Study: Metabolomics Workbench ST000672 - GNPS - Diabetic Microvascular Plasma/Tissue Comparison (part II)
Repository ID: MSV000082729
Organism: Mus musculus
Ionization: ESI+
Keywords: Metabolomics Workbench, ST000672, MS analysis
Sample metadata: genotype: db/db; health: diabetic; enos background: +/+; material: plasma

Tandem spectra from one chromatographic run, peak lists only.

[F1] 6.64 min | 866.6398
BEGIN PEAKS
(184.0735 12)
(808.5846 100)
(866.6324 25)
END PEAKS

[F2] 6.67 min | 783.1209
BEGIN PEAKS
(184.0739 100)
(185.0770 8)
(781.5532 4)
END PEAKS

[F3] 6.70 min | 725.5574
BEGIN PEAKS
(203.1792 5)
(266.2821 5)
(361.2738 70)
(362.2771 100)
(364.2609 55)
(365.2648 43)
(484.2814 6)
(485.2844 10)
(584.5096 55)
(707.5205 8)
END PEAKS

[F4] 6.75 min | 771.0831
BEGIN PEAKS
(184.0740 100)
(185.0770 23)
(186.0788 12)
(723.5012 5)
(758.5667 6)
(759.5812 6)
(760.5873 32)
(761.5872 8)
END PEAKS

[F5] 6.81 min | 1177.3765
BEGIN PEAKS
(184.0735 9)
(760.5847 100)
(761.5898 23)
(834.6002 56)
(835.5863 5)
(835.6164 10)
(1177.3719 8)
END PEAKS

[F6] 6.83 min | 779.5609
BEGIN PEAKS
(478.3312 9)
(504.3450 15)
(577.5220 9)
(637.5547 5)
(638.5623 9)
(651.4460 10)
(760.6006 9)
(761.5822 17)
(761.6244 4)
(779.5571 100)
END PEAKS

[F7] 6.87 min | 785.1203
BEGIN PEAKS
(184.0736 100)
(185.0768 9)
(760.5852 7)
(761.5878 5)
(782.5640 6)
(783.5701 5)
END PEAKS

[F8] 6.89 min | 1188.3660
BEGIN PEAKS
(745.6106 29)
(780.5619 38)
(782.5631 56)
(782.5980 21)
(786.5844 28)
(808.5941 28)
(810.6176 27)
(832.5889 22)
(834.6142 30)
(1188.3583 100)
END PEAKS

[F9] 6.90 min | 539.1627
BEGIN PEAKS
(281.0516 14)
(282.0521 28)
(283.0504 29)
(284.0490 28)
(329.9645 6)
(417.0341 7)
(418.0349 14)
(506.1054 30)
(522.1379 28)
(539.1664 100)
END PEAKS

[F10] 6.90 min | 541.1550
BEGIN PEAKS
(283.0491 80)
(284.0504 100)
(285.0478 56)
(286.0449 45)
(331.9607 33)
(418.0431 31)
(419.0358 29)
(420.0383 55)
(508.1043 80)
(524.1446 91)
END PEAKS

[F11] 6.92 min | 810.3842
BEGIN PEAKS
(125.0002 10)
(184.0732 100)
(184.9624 6)
(524.3712 8)
(808.0162 22)
END PEAKS

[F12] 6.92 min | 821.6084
BEGIN PEAKS
(184.0733 17)
(185.0755 2)
(649.5115 2)
(773.5063 3)
(786.5958 4)
(787.6064 2)
(808.5934 3)
(810.6016 16)
(811.6038 5)
(821.6190 100)
END PEAKS

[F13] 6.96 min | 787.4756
BEGIN PEAKS
(86.0980 4)
(125.0003 11)
(184.0731 100)
(184.8574 5)
(184.9622 6)
(185.0754 37)
(525.3743 5)
(785.0926 23)
END PEAKS

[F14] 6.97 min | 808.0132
BEGIN PEAKS
(184.0738 54)
(185.0775 4)
(603.5346 6)
(625.5130 24)
(749.5110 37)
(786.6011 64)
(787.6039 100)
(788.6060 52)
END PEAKS

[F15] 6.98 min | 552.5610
BEGIN PEAKS
(252.2683 8)
(264.2693 85)
(282.2792 12)
(516.5157 11)
(534.5255 100)
END PEAKS

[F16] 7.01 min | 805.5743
BEGIN PEAKS
(502.3290 16)
(503.3312 2)
(506.3594 13)
(603.5353 5)
(663.4363 5)
(663.9383 2)
(765.4769 3)
(786.6036 6)
(787.5956 2)
(805.5726 100)
END PEAKS

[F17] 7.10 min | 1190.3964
BEGIN PEAKS
(184.0741 7)
(625.5128 4)
(749.5070 5)
(786.6019 71)
(787.6100 14)
(808.5856 100)
(809.5877 14)
(1190.3859 58)
END PEAKS

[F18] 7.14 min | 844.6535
BEGIN PEAKS
(184.0733 12)
(786.6005 100)
(844.6524 19)
END PEAKS

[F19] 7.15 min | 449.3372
BEGIN PEAKS
(59.0646 77)
(449.3368 100)
END PEAKS

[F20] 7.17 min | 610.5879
BEGIN PEAKS
(59.0634 14)
(311.2613 3)
(312.2656 4)
(313.2725 5)
(337.2683 8)
(338.2812 5)
(534.5197 4)
(575.4957 37)
(593.5082 9)
(610.5886 100)
END PEAKS

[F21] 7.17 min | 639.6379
BEGIN PEAKS
(88.1138 50)
(264.2606 10)
(339.2936 6)
(507.3843 7)
(516.5161 5)
(534.5089 16)
(534.5327 34)
(552.5342 11)
(622.5169 8)
(639.6382 100)
END PEAKS

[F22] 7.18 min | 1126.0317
BEGIN PEAKS
(573.5391 7)
(574.5209 100)
(786.6108 4)
(806.0671 9)
(809.5853 17)
(813.6243 7)
(1126.0223 27)
END PEAKS

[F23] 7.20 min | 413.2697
BEGIN PEAKS
(125.0027 1)
(163.0109 1)
(189.0197 1)
(301.1419 5)
(319.1968 14)
(320.1976 7)
(323.2238 1)
(413.2682 100)
END PEAKS

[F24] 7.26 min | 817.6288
BEGIN PEAKS
(184.0731 13)
(185.0756 2)
(186.0783 2)
(465.3467 3)
(758.5182 3)
(758.5516 2)
(759.5759 18)
(759.6442 2)
(812.6133 3)
(817.6330 100)
END PEAKS

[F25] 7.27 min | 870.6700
BEGIN PEAKS
(184.0733 11)
(812.6170 100)
(870.6701 20)
END PEAKS

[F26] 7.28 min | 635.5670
BEGIN PEAKS
(335.2585 7)
(336.2615 8)
(337.2753 62)
(338.2792 72)
(339.2921 9)
(340.2942 11)
(600.5076 100)
(618.5183 95)
END PEAKS

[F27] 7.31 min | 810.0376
BEGIN PEAKS
(184.0735 100)
(626.5179 18)
(750.5128 19)
END PEAKS

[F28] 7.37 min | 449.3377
BEGIN PEAKS
(59.0638 62)
(449.3374 100)
END PEAKS

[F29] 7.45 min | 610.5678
BEGIN PEAKS
(311.2594 17)
(313.2751 49)
(337.2743 41)
(339.2911 22)
(355.0713 14)
(575.5040 100)
(593.5137 9)
END PEAKS

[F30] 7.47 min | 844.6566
BEGIN PEAKS
(184.0737 12)
(664.6248 13)
(682.6303 24)
(786.6002 100)
END PEAKS

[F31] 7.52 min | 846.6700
BEGIN PEAKS
(184.0734 12)
(788.6161 100)
(846.6671 22)
END PEAKS

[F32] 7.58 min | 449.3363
BEGIN PEAKS
(59.0632 64)
(419.3114 3)
(449.3387 100)
END PEAKS

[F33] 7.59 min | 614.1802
BEGIN PEAKS
(221.0866 3)
(223.0812 3)
(268.9981 4)
(283.0489 4)
(355.0696 3)
(356.0692 4)
(357.0670 17)
(358.0674 8)
(359.0679 13)
(614.1835 100)
END PEAKS

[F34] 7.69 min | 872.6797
BEGIN PEAKS
(184.0739 11)
(814.6351 100)
(872.6786 35)
END PEAKS

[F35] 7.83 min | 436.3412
BEGIN PEAKS
(71.0868 4)
(84.0849 6)
(113.1321 7)
(121.0308 6)
(149.0250 60)
(167.0232 11)
(167.0336 4)
(261.1439 7)
(391.2874 79)
(436.3401 100)
END PEAKS

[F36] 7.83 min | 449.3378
BEGIN PEAKS
(59.0629 52)
(449.3360 100)
END PEAKS

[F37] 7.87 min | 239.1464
BEGIN PEAKS
(77.0508 45)
(105.0330 41)
(110.0263 48)
(127.0526 100)
(163.0722 79)
(163.0834 39)
(169.0929 37)
(170.0833 36)
(180.9804 46)
(197.0926 88)
END PEAKS

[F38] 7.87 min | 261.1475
BEGIN PEAKS
(98.9758 100)
(98.9878 16)
(99.9788 27)
(140.0017 29)
(141.0030 27)
(141.0450 31)
(159.0379 32)
(160.0307 20)
(200.0616 14)
(201.0621 32)
END PEAKS

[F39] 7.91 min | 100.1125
BEGIN PEAKS
(53.0428 4)
(55.0568 100)
(58.0707 5)
(83.0878 72)
(100.1150 88)
END PEAKS

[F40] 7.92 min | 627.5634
BEGIN PEAKS
(59.0649 13)
(273.2589 11)
(293.2256 14)
(301.2948 12)
(311.2361 53)
(609.5948 76)
(609.6166 39)
(610.5433 12)
(617.4993 38)
(627.5681 100)
END PEAKS

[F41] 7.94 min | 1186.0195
BEGIN PEAKS
(591.4949 41)
(617.5120 100)
(1186.0122 44)
END PEAKS

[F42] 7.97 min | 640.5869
BEGIN PEAKS
(339.2905 14)
(340.2922 31)
(341.2976 19)
(605.5425 58)
(623.5527 5)
(640.5839 100)
END PEAKS

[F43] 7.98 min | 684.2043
BEGIN PEAKS
(147.0662 2)
(207.0320 3)
(221.0840 6)
(266.9991 3)
(281.0535 3)
(341.0168 25)
(355.0703 14)
(400.9825 3)
(429.0869 32)
(684.2026 100)
END PEAKS

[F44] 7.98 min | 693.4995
BEGIN PEAKS
(295.1928 18)
(321.2093 63)
(377.2370 22)
(633.4751 100)
END PEAKS

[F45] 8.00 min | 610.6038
BEGIN PEAKS
(313.2661 44)
(337.2748 52)
(355.0768 35)
(369.3525 29)
(370.3636 7)
(509.3918 9)
(575.5032 100)
(593.5362 46)
(593.5856 71)
(593.6239 9)
END PEAKS

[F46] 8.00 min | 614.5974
BEGIN PEAKS
(313.2747 6)
(314.2779 12)
(315.2817 6)
(339.2916 5)
(340.2928 11)
(341.2944 9)
(579.5269 100)
END PEAKS

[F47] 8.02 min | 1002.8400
BEGIN PEAKS
(149.0237 11)
(279.1571 7)
(313.2741 10)
(339.2946 9)
(391.2861 93)
(575.5078 6)
(577.5212 100)
(595.5271 4)
(612.5563 46)
(967.7392 7)
END PEAKS

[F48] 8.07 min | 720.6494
BEGIN PEAKS
(100.1135 26)
(321.2109 3)
(369.3509 3)
(579.5338 53)
(603.5953 2)
(660.4996 7)
(720.6483 100)
END PEAKS

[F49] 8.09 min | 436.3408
BEGIN PEAKS
(57.0718 6)
(88.1166 5)
(100.1143 5)
(149.0241 65)
(167.0379 5)
(213.9299 4)
(332.0361 11)
(353.2295 5)
(391.2886 73)
(436.3400 100)
END PEAKS

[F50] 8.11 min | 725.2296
BEGIN PEAKS
(59.0622 14)
(335.1295 17)
(413.2625 2)
(452.3375 5)
(643.5087 10)
(643.5344 26)
(665.4474 7)
(725.2296 100)
END PEAKS

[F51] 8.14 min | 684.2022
BEGIN PEAKS
(207.0322 3)
(221.0853 5)
(266.9985 2)
(281.0535 3)
(341.0178 19)
(355.0696 12)
(400.9832 2)
(429.0890 28)
(489.0605 1)
(684.2009 100)
END PEAKS

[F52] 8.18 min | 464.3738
BEGIN PEAKS
(74.0975 82)
(88.1112 8)
(149.0237 15)
(223.0632 16)
(321.1538 11)
(341.0204 16)
(343.0075 16)
(431.0927 31)
(447.1188 33)
(464.3797 100)
END PEAKS

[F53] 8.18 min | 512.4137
BEGIN PEAKS
(89.0590 4)
(89.0638 4)
(99.1155 2)
(133.0844 14)
(327.2026 47)
(369.2555 4)
(495.3957 4)
(512.4165 100)
END PEAKS

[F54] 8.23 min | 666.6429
BEGIN PEAKS
(282.2795 4)
(300.2894 3)
(337.2750 14)
(367.3228 2)
(369.3387 19)
(445.3690 2)
(630.6204 2)
(631.5646 29)
(648.6295 28)
(666.6351 100)
END PEAKS

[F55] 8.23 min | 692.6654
BEGIN PEAKS
(59.0627 19)
(88.1138 11)
(100.1165 4)
(184.0693 3)
(501.4645 8)
(657.6490 9)
(674.6361 28)
(675.6761 5)
(688.5991 6)
(692.6707 100)
END PEAKS

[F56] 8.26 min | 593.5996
BEGIN PEAKS
(59.0642 16)
(102.1338 3)
(309.3248 8)
(310.3088 9)
(327.3162 3)
(369.3416 2)
(492.4117 2)
(558.6035 2)
(576.5599 19)
(593.5932 100)
END PEAKS

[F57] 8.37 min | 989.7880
BEGIN PEAKS
(577.5153 3)
(578.5238 3)
(829.6027 3)
(871.6444 22)
(879.6266 3)
(885.6572 18)
(902.7234 4)
(929.6800 3)
(955.7036 3)
(989.7919 100)
END PEAKS

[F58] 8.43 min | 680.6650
BEGIN PEAKS
(59.0624 9)
(439.1971 2)
(491.4092 2)
(495.2658 6)
(551.3281 9)
(604.5969 2)
(607.3939 11)
(662.6412 5)
(663.4508 35)
(680.6641 100)
END PEAKS

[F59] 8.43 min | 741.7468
BEGIN PEAKS
(88.1132 24)
(439.3055 8)
(440.2992 11)
(467.3757 10)
(468.3510 10)
(468.3799 12)
(580.5403 15)
(654.6157 9)
(654.6440 21)
(741.7415 100)
END PEAKS

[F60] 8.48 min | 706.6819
BEGIN PEAKS
(59.0622 10)
(88.1139 2)
(100.1130 1)
(370.3497 3)
(629.5311 7)
(648.6313 3)
(671.5828 2)
(689.5706 2)
(689.6795 2)
(706.6821 100)
END PEAKS

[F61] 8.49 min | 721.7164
BEGIN PEAKS
(59.0638 13)
(264.2653 12)
(321.2101 13)
(369.3542 18)
(370.3567 22)
(580.5396 100)
(586.5999 20)
(604.6043 68)
(622.6152 23)
(721.7149 23)
END PEAKS

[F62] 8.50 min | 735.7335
BEGIN PEAKS
(88.1136 25)
(184.0739 6)
(264.2650 6)
(575.4478 18)
(623.4821 8)
(630.6097 11)
(630.6367 9)
(648.6295 11)
(718.7219 6)
(735.7355 100)
END PEAKS

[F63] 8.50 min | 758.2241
BEGIN PEAKS
(147.0664 2)
(184.0719 7)
(221.0852 4)
(281.0511 20)
(341.0179 9)
(355.0695 7)
(415.0367 7)
(429.0879 11)
(503.1074 16)
(758.2219 100)
END PEAKS

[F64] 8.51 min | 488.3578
BEGIN PEAKS
(271.1544 5)
(277.2156 8)
(359.2077 18)
(359.2377 13)
(427.8166 6)
(427.8458 12)
(428.3466 59)
(471.3305 51)
(471.3496 23)
(488.3506 100)
END PEAKS

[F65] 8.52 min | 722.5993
BEGIN PEAKS
(147.1174 4)
(282.2807 9)
(301.2157 5)
(319.2296 8)
(369.3523 91)
(581.5541 7)
(687.5716 11)
(705.5065 7)
(722.6019 100)
END PEAKS

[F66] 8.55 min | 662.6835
BEGIN PEAKS
(88.1130 60)
(95.0863 2)
(102.1302 9)
(264.2707 12)
(445.3498 11)
(644.6178 27)
(645.6431 3)
(662.6860 100)
END PEAKS

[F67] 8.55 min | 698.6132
BEGIN PEAKS
(147.1198 5)
(161.1305 7)
(207.0345 7)
(221.0862 7)
(295.1063 6)
(295.2271 6)
(369.1219 9)
(369.3511 100)
(371.3420 5)
(663.5654 8)
END PEAKS

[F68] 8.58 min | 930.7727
BEGIN PEAKS
(601.5153 45)
(603.5391 18)
(613.4768 38)
(615.4992 41)
(804.5734 18)
(844.6160 34)
(870.5952 18)
(877.7288 29)
(895.7402 100)
(913.7436 42)
END PEAKS

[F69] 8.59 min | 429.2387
BEGIN PEAKS
(88.1076 12)
(102.1322 2)
(165.0927 27)
(205.1134 2)
(247.1706 7)
(303.2396 16)
(317.2450 2)
(339.8638 4)
(357.8625 4)
(429.2413 100)
END PEAKS

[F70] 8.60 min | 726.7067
BEGIN PEAKS
(59.0631 7)
(88.1132 3)
(453.3557 1)
(593.5410 1)
(666.4727 2)
(666.5036 2)
(667.5187 1)
(668.6633 1)
(685.4315 2)
(726.7073 100)
END PEAKS

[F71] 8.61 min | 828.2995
BEGIN PEAKS
(88.1126 19)
(184.0722 21)
(529.4027 10)
(555.4047 33)
(577.5212 72)
(645.4961 8)
(687.6255 55)
(769.4771 13)
(811.6475 100)
(828.2977 61)
END PEAKS

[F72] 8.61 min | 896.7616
BEGIN PEAKS
(313.2823 2)
(505.3961 2)
(551.5015 15)
(589.4860 16)
(605.4768 4)
(721.6037 12)
(809.5841 3)
(838.6856 11)
(845.7210 5)
(896.7499 100)
END PEAKS

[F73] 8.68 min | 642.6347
BEGIN PEAKS
(88.1126 1)
(267.2683 1)
(313.2794 2)
(341.3064 11)
(369.3336 2)
(594.6230 2)
(607.5654 12)
(607.6050 1)
(625.5581 1)
(642.6354 100)
END PEAKS

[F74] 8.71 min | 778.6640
BEGIN PEAKS
(100.1124 3)
(193.0165 4)
(221.0476 10)
(461.2961 4)
(473.3313 16)
(725.6188 5)
(743.6235 48)
(761.6330 6)
(761.6594 3)
(778.6601 100)
END PEAKS

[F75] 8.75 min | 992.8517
BEGIN PEAKS
(88.1135 6)
(794.5978 6)
(834.6342 8)
(848.6432 6)
(873.6597 8)
(874.6622 100)
(887.6615 7)
(888.6747 86)
(916.6632 6)
(917.6919 5)
END PEAKS

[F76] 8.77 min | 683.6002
BEGIN PEAKS
(165.0908 7)
(203.1062 4)
(384.3222 6)
(427.3594 34)
(445.3691 19)
(466.3973 5)
(522.4611 6)
(665.6620 20)
(666.4559 4)
(683.5992 100)
END PEAKS

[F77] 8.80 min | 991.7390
BEGIN PEAKS
(753.5654 9)
(767.5714 6)
(793.6004 16)
(807.6119 11)
(821.6262 11)
(833.6255 25)
(847.6497 18)
(867.6394 6)
(873.6612 100)
(887.6766 74)
END PEAKS

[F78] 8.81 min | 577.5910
BEGIN PEAKS
(97.1003 12)
(239.2373 16)
(405.3391 14)
(413.2711 10)
(559.5160 12)
(559.5637 12)
(560.3841 54)
(575.7321 16)
(575.7897 8)
(577.5977 100)
END PEAKS

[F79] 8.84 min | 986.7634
BEGIN PEAKS
(543.4097 1)
(577.5173 10)
(579.5143 1)
(589.3994 2)
(613.4718 1)
(641.5253 2)
(649.5134 1)
(951.7324 3)
(951.7680 2)
(986.7628 100)
END PEAKS

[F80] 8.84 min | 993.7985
BEGIN PEAKS
(413.2704 9)
(795.6172 18)
(809.6376 7)
(833.6353 37)
(847.6298 21)
(875.6773 100)
(889.6886 80)
(911.7247 12)
(917.6967 9)
(933.7125 7)
END PEAKS

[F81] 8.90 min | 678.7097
BEGIN PEAKS
(88.1129 77)
(102.1297 100)
(369.3547 25)
(580.5339 26)
(643.6288 38)
(660.6608 39)
(661.4235 50)
(661.4646 42)
(661.6705 100)
(661.6953 85)
END PEAKS

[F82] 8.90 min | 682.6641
BEGIN PEAKS
(367.3352 8)
(383.3184 11)
(385.3434 11)
(521.4692 7)
(577.5109 7)
(609.4016 12)
(664.6611 31)
(665.4526 21)
(665.5638 6)
(682.6714 100)
END PEAKS

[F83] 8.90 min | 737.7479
BEGIN PEAKS
(88.1136 26)
(264.2715 3)
(579.5461 1)
(614.6313 1)
(617.5593 2)
(632.6335 18)
(650.6441 7)
(702.5618 2)
(702.5931 1)
(737.7482 100)
END PEAKS

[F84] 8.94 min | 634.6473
BEGIN PEAKS
(264.2676 4)
(265.2759 3)
(268.3035 16)
(286.3174 4)
(616.6317 17)
(616.6547 7)
(617.4044 3)
(617.5970 4)
(617.6345 5)
(634.6467 100)
END PEAKS

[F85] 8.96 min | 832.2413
BEGIN PEAKS
(221.0846 7)
(266.9997 3)
(281.0511 13)
(341.0181 5)
(355.0703 35)
(415.0380 5)
(429.0892 7)
(503.1067 7)
(577.1246 3)
(832.2386 100)
END PEAKS

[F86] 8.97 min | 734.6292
BEGIN PEAKS
(184.0736 41)
(435.3448 93)
(437.3584 100)
(439.3844 65)
(461.3585 40)
(463.3738 36)
(489.3923 25)
(545.4553 62)
(601.5125 76)
(717.6075 42)
END PEAKS

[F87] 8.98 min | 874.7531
BEGIN PEAKS
(59.0631 20)
(184.0724 14)
(575.5018 7)
(618.5073 7)
(786.5828 14)
(786.6293 9)
(787.6039 100)
(839.6985 4)
(839.7307 7)
(857.7106 6)
END PEAKS

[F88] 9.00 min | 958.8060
BEGIN PEAKS
(88.1135 20)
(750.5660 9)
(751.5772 20)
(752.5565 11)
(791.5822 31)
(792.5817 100)
(832.6176 40)
(871.6956 24)
(940.7118 63)
(941.7262 15)
END PEAKS

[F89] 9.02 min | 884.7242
BEGIN PEAKS
(571.4725 2)
(573.4855 6)
(575.5065 7)
(585.4458 3)
(587.4651 8)
(611.4681 11)
(849.6981 4)
(866.6924 3)
(867.7084 26)
(884.7215 100)
END PEAKS

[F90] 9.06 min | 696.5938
BEGIN PEAKS
(147.1164 6)
(293.2102 19)
(311.2245 19)
(369.3537 97)
(370.3613 12)
(581.5410 40)
(660.6597 6)
(678.6721 31)
(679.5541 6)
(696.5856 100)
END PEAKS

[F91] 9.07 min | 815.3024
BEGIN PEAKS
(184.0747 100)
(185.0776 4)
(748.4922 5)
(815.3049 15)
END PEAKS

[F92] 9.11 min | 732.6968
BEGIN PEAKS
(88.1137 14)
(184.0717 3)
(369.3472 1)
(370.3535 4)
(371.3609 3)
(383.3282 2)
(591.5626 1)
(715.5408 2)
(715.5811 3)
(732.7010 100)
END PEAKS

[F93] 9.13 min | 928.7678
BEGIN PEAKS
(551.5035 11)
(575.5052 3)
(577.5190 11)
(637.4822 3)
(840.6168 5)
(875.6998 2)
(877.7232 4)
(893.7241 7)
(910.7394 3)
(928.7563 100)
END PEAKS

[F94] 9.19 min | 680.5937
BEGIN PEAKS
(369.3491 21)
(383.3353 8)
(439.1980 5)
(495.2670 29)
(551.3315 26)
(607.3918 26)
(607.4167 8)
(663.4546 100)
(680.5980 47)
END PEAKS

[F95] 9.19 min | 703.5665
BEGIN PEAKS
(247.1311 3)
(317.2069 3)
(335.2202 6)
(574.4716 2)
(614.4653 4)
(615.4734 31)
(632.4835 7)
(685.5541 12)
(686.5587 3)
(703.5636 100)
END PEAKS

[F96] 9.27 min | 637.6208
BEGIN PEAKS
(268.2938 31)
(269.2958 15)
(313.2718 10)
(339.2942 26)
(577.4297 9)
(619.5881 16)
(619.6379 100)
(619.6827 11)
(620.6426 40)
(620.6664 9)
END PEAKS

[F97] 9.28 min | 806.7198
BEGIN PEAKS
(88.1138 8)
(184.0736 100)
(414.2728 5)
(547.4669 9)
(549.4935 10)
(575.5057 51)
(577.5249 13)
(603.5400 8)
(623.5084 9)
(747.4946 9)
END PEAKS

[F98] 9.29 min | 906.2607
BEGIN PEAKS
(221.0854 4)
(281.0513 5)
(295.1037 2)
(341.0185 7)
(355.0710 16)
(415.0359 2)
(429.0903 23)
(503.1069 2)
(889.2386 2)
(906.2603 100)
END PEAKS

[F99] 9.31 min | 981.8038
BEGIN PEAKS
(603.5361 10)
(604.5391 20)
(896.7350 5)
(921.7440 2)
(928.7635 3)
(930.7645 5)
(946.7446 4)
(946.7877 2)
(963.7836 5)
(981.8015 100)
END PEAKS

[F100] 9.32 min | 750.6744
BEGIN PEAKS
(88.1140 59)
(397.3859 4)
(453.3972 16)
(507.4391 4)
(561.4919 7)
(575.4943 12)
(690.6147 7)
(715.5953 4)
(733.7628 9)
(750.6691 100)
END PEAKS

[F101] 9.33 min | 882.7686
BEGIN PEAKS
(551.5010 22)
(575.5042 10)
(591.4999 10)
(598.4873 1)
(600.5057 2)
(623.4983 2)
(705.5917 1)
(847.7539 1)
(864.7507 1)
(882.7692 100)
END PEAKS

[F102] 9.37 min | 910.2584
BEGIN PEAKS
(355.0649 3)
(357.0678 5)
(431.0895 6)
(432.0868 3)
(575.5025 4)
(577.5185 4)
(578.5221 9)
(858.7586 3)
(893.7372 4)
(910.2622 100)
END PEAKS

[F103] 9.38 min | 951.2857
BEGIN PEAKS
(59.0626 4)
(577.5274 2)
(589.4818 2)
(615.5115 3)
(863.6687 2)
(869.6458 2)
(869.6978 2)
(916.7701 2)
(933.7634 3)
(951.2837 100)
END PEAKS

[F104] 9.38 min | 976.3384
BEGIN PEAKS
(88.1128 50)
(809.5933 5)
(881.5641 5)
(894.7113 4)
(894.7375 14)
(911.4828 4)
(930.7094 11)
(958.7922 4)
(959.7635 14)
(976.3470 100)
END PEAKS

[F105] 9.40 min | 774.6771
BEGIN PEAKS
(88.1132 12)
(184.0734 6)
(533.4432 1)
(577.5209 2)
(603.5365 1)
(756.5494 4)
(757.5717 1)
(772.1951 1)
(774.6723 100)
END PEAKS

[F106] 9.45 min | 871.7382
BEGIN PEAKS
(184.0744 1)
(277.2180 3)
(575.5078 1)
(577.5219 8)
(587.4750 1)
(589.4832 11)
(615.4964 15)
(784.5845 1)
(871.7319 100)
END PEAKS

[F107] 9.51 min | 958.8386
BEGIN PEAKS
(88.1131 12)
(579.5383 10)
(599.4979 8)
(605.5472 100)
(623.5053 12)
(641.5051 7)
(907.7662 15)
(923.7766 28)
(940.7888 18)
(941.7060 9)
END PEAKS

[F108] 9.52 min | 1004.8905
BEGIN PEAKS
(88.1121 20)
(838.5977 8)
(846.6463 12)
(919.6820 17)
(919.7354 82)
(922.7140 22)
(946.6969 100)
(986.7236 8)
(987.8146 21)
(987.8841 15)
END PEAKS

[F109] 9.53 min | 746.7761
BEGIN PEAKS
(88.1130 21)
(102.1294 8)
(184.0727 11)
(369.3502 4)
(605.5498 3)
(645.5694 3)
(645.6132 4)
(728.7129 5)
(729.7390 4)
(746.7700 100)
END PEAKS

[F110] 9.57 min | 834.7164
BEGIN PEAKS
(88.1129 11)
(184.0724 18)
(575.4999 56)
(577.5243 9)
(603.5310 9)
(775.5212 3)
(834.7167 100)
END PEAKS

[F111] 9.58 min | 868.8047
BEGIN PEAKS
(551.5031 45)
(570.4555 44)
(571.4661 74)
(572.4730 43)
(573.4769 53)
(577.5166 52)
(597.4804 35)
(599.5002 30)
(601.5098 33)
(851.7069 100)
END PEAKS

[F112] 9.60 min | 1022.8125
BEGIN PEAKS
(59.0634 100)
(100.1115 14)
(693.4697 16)
(1019.4700 19)
(1020.0684 18)
END PEAKS

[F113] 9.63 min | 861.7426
BEGIN PEAKS
(88.1129 8)
(550.4943 2)
(574.4950 2)
(575.4891 3)
(576.5088 8)
(601.5161 5)
(602.5253 20)
(604.5344 5)
(844.7366 3)
(861.7395 100)
END PEAKS

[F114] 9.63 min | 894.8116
BEGIN PEAKS
(575.5025 33)
(577.5187 52)
(579.5359 30)
(595.4706 16)
(596.4752 30)
(597.4832 70)
(598.4941 73)
(599.4966 84)
(603.5350 25)
(877.7241 100)
END PEAKS

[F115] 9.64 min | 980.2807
BEGIN PEAKS
(221.0847 4)
(281.0512 10)
(341.0176 5)
(355.0704 10)
(415.0359 3)
(429.0897 14)
(503.1079 12)
(963.2472 2)
(963.7266 4)
(980.2808 100)
END PEAKS

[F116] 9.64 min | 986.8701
BEGIN PEAKS
(88.1135 100)
(434.0940 10)
(625.5156 12)
(651.5357 20)
(678.4683 8)
(896.7399 11)
(901.7375 10)
(933.7855 12)
(952.8242 8)
(969.7960 8)
END PEAKS

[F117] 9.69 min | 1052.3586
BEGIN PEAKS
(88.1124 63)
(102.1267 9)
(649.4993 10)
(821.6733 6)
(898.6821 20)
(967.7665 12)
(1035.8191 22)
(1052.3666 100)
END PEAKS

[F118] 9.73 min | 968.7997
BEGIN PEAKS
(337.2747 12)
(621.4887 45)
(622.4933 25)
(623.4993 81)
(647.5030 32)
(649.5186 100)
(671.5017 31)
(697.5168 6)
(951.7403 50)
(965.6649 6)
END PEAKS
